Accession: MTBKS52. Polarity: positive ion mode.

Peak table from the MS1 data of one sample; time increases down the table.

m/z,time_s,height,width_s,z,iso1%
578.201,809,1.0e1,4,-,-
271.097,809,1.3e1,4,-,-
137.968,809,1.1e1,7,-,-
182.198,809,9.1e0,4,-,-
473.262,810,1.1e1,10,-,-
153.960,810,9.2e0,4,-,-
505.258,811,3.8e1,5,-,-
313.277,811,1.4e1,5,-,-
270.101,812,3.8e1,20,-,-
484.289,812,1.7e1,4,-,-
142.994,812,2.1e1,4,-,-
291.609,812,1.3e1,7,-,-
484.276,812,1.2e1,5,-,-
506.261,813,1.3e1,5,-,-
965.556,813,1.9e1,6,-,-
466.269,814,3.7e1,9,-,-
337.278,814,2.8e1,3,-,-
483.281,814,5.1e1,3,-,-
537.191,814,2.0e1,6,-,-
491.281,814,1.4e1,4,-,-
408.368,814,1.2e1,3,-,-
302.985,815,3.9e1,9,-,-
145.960,815,2.3e1,23,-,-
443.342,816,1.2e1,8,-,-
115.969,816,3.1e1,21,-,-
506.271,816,1.3e1,8,-,-
101.010,816,1.3e1,21,-,-
467.265,816,9.1e0,9,-,-
790.594,817,1.3e1,3,-,-
641.128,817,1.3e1,7,-,-
966.540,817,1.0e1,3,-,-
541.194,818,3.1e1,10,-,-
271.099,818,2.1e1,11,-,-
540.208,818,2.1e1,11,-,-
541.198,819,2.9e1,11,-,-
142.998,819,1.4e1,8,-,-
182.973,819,3.2e1,4,-,-
140.962,819,1.2e1,8,-,-
243.892,820,3.1e1,7,-,-
165.998,820,1.6e1,3,-,-
491.287,821,1.1e1,4,-,-
113.020,822,3.1e1,5,-,-
965.540,822,1.4e1,4,-,-
114.018,822,1.0e1,5,-,-
141.989,822,3.4e1,5,-,-
536.200,823,1.8e1,3,-,-
144.992,823,1.5e1,5,-,-
243.890,823,4.1e1,13,-,-
337.283,823,2.4e1,8,-,-
399.316,823,1.4e1,8,-,-
138.982,823,9.9e0,4,-,-
141.958,824,2.4e1,4,-,-
473.279,824,9.1e0,4,-,-
158.970,824,2.5e1,5,-,-
223.994,824,2.1e1,9,-,-
117.963,824,1.6e1,5,-,-
165.991,824,1.5e1,5,-,-
834.617,825,1.7e1,5,-,-
512.417,825,1.4e1,2,-,-
137.969,825,1.2e1,5,-,-
443.332,826,1.5e1,3,-,-
401.286,826,1.1e1,3,-,-
284.916,826,1.9e1,15,-,-
422.381,826,1.1e1,5,-,-
112.520,827,3.7e1,68,-,-
186.982,827,3.1e1,11,-,-
241.885,828,2.0e1,3,-,-
746.570,828,1.4e1,6,-,-
304.977,828,1.0e1,2,-,-
101.075,828,2.3e1,12,-,-
158.966,828,2.0e1,11,-,-
140.999,829,4.3e1,25,-,-
100.013,829,2.4e1,69,-,-
142.994,829,2.4e1,11,-,-
790.603,830,1.7e1,6,1,59
512.427,830,1.0e1,4,-,-
147.955,830,9.5e0,4,-,-
429.319,830,1.2e1,3,-,-
183.974,830,9.1e0,6,-,-
101.072,832,2.1e1,4,-,-
702.550,832,1.4e1,6,-,-
394.358,832,1.1e1,8,-,-
101.011,833,1.0e1,5,-,-
101.074,834,1.8e1,10,-,-
138.980,834,1.8e1,6,-,-
380.342,834,1.1e1,5,-,-
165.992,834,2.2e1,8,-,-
313.916,834,1.2e1,4,-,-
424.377,834,9.1e0,4,-,-
117.968,835,1.7e1,4,-,-
182.970,836,3.6e1,8,-,-
183.970,836,9.1e0,5,-,-
113.018,837,3.8e1,37,-,-
186.986,837,3.7e1,5,-,-
156.999,837,1.2e1,6,-,-
102.511,837,9.1e0,9,-,-
241.894,838,2.3e1,9,-,-
114.015,838,1.4e1,4,-,-
141.985,838,5.0e1,8,-,-
243.891,838,4.2e1,4,-,-
128.955,838,1.1e1,7,-,-
223.995,839,2.2e1,3,-,-
125.974,839,9.1e0,5,-,-
145.959,839,2.8e1,15,-,-
113.966,839,1.6e1,9,-,-
526.438,841,1.2e1,3,-,-
114.018,841,1.2e1,9,-,-
165.995,842,2.1e1,4,-,-
311.266,842,1.4e1,4,-,-
531.392,842,1.0e1,6,-,-
182.970,843,3.9e1,4,-,-
746.572,843,1.4e1,2,-,-
113.969,843,1.2e1,5,-,-
751.541,845,1.4e1,4,-,-
138.984,845,1.1e1,3,-,-
144.990,846,1.4e1,5,-,-
377.325,847,9.1e0,7,-,-
141.983,847,4.4e1,3,-,-
570.483,847,1.2e1,3,-,-
115.968,848,3.1e1,41,-,-
138.979,848,1.3e1,5,-,-
101.073,848,2.4e1,14,-,-
245.886,848,2.1e1,8,-,-
661.229,848,1.6e1,5,-,-
165.992,850,1.8e1,4,-,-
256.921,850,1.3e1,7,-,-
256.916,850,1.6e1,5,-,-
115.965,851,2.2e1,10,-,-
101.012,851,1.2e1,7,-,-
141.989,851,4.1e1,15,-,-
145.959,851,2.7e1,19,-,-
117.964,851,1.3e1,5,-,-
245.889,852,2.8e1,8,-,-
113.967,852,2.7e1,6,-,-
712.477,852,1.1e1,5,-,-
223.994,853,2.1e1,5,-,-
241.890,853,2.0e1,11,-,-
144.985,853,1.6e1,4,-,-
494.810,853,1.3e1,4,-,-
142.990,853,1.8e1,5,-,-
592.591,853,1.2e1,5,-,-
284.918,854,2.4e1,6,-,-
711.482,854,1.6e1,4,-,-
182.197,854,1.2e1,4,-,-
576.559,854,1.0e1,5,-,-
733.447,855,2.6e1,4,-,-
487.368,855,1.2e1,5,-,-
138.985,856,1.5e1,5,-,-
570.465,856,1.5e1,4,-,-
531.405,856,5.1e1,6,-,-
243.893,856,5.0e1,9,-,-
223.990,856,2.4e1,4,-,-
142.997,856,2.3e1,12,-,-
293.897,856,1.0e1,4,-,-
141.963,857,2.1e1,9,-,-
617.421,857,1.4e1,3,-,-
101.968,857,1.1e1,6,-,-
182.969,858,3.2e1,16,-,-
466.436,858,1.3e1,3,-,-
508.504,858,1.1e1,4,-,-
590.568,858,1.0e1,5,-,-
492.456,858,9.5e0,6,-,-
634.637,859,1.0e1,4,-,-
510.473,859,1.2e1,4,-,-
650.643,859,9.1e0,4,-,-
113.970,860,1.7e1,4,-,-
790.613,860,1.0e1,6,-,-
658.512,860,9.1e0,5,-,-
380.345,860,9.1e0,4,-,-
648.659,860,1.1e1,4,-,-
142.993,861,2.5e1,3,-,-
548.527,861,1.2e1,5,-,-
182.195,861,1.2e1,7,-,-
110.021,862,2.1e1,7,-,-
496.424,862,1.0e1,5,-,-
101.509,862,1.5e1,22,-,-
141.986,863,4.3e1,9,-,-
223.996,863,2.2e1,8,-,-
580.588,864,1.3e1,8,-,-
648.641,864,1.2e1,4,-,-
539.208,865,2.0e1,5,-,-
538.543,865,1.5e1,8,-,-
466.444,865,1.3e1,3,-,-
520.497,865,1.2e1,4,-,-
243.893,866,4.2e1,4,-,-
245.886,866,2.9e1,10,-,-
399.303,866,1.5e1,4,-,-
552.553,866,1.0e1,8,-,-
480.454,867,1.4e1,4,-,-
644.607,867,9.0e0,3,-,-
142.993,867,2.4e1,10,-,-
554.573,867,1.1e1,3,-,-
522.500,867,1.1e1,5,-,-
338.356,867,1.0e1,6,-,-
624.639,868,1.0e1,4,-,-
223.992,868,1.9e1,3,-,-
512.414,868,9.1e0,4,-,-
357.273,869,9.1e0,3,-,-
367.200,870,1.8e1,5,-,-
138.982,870,1.8e1,4,-,-
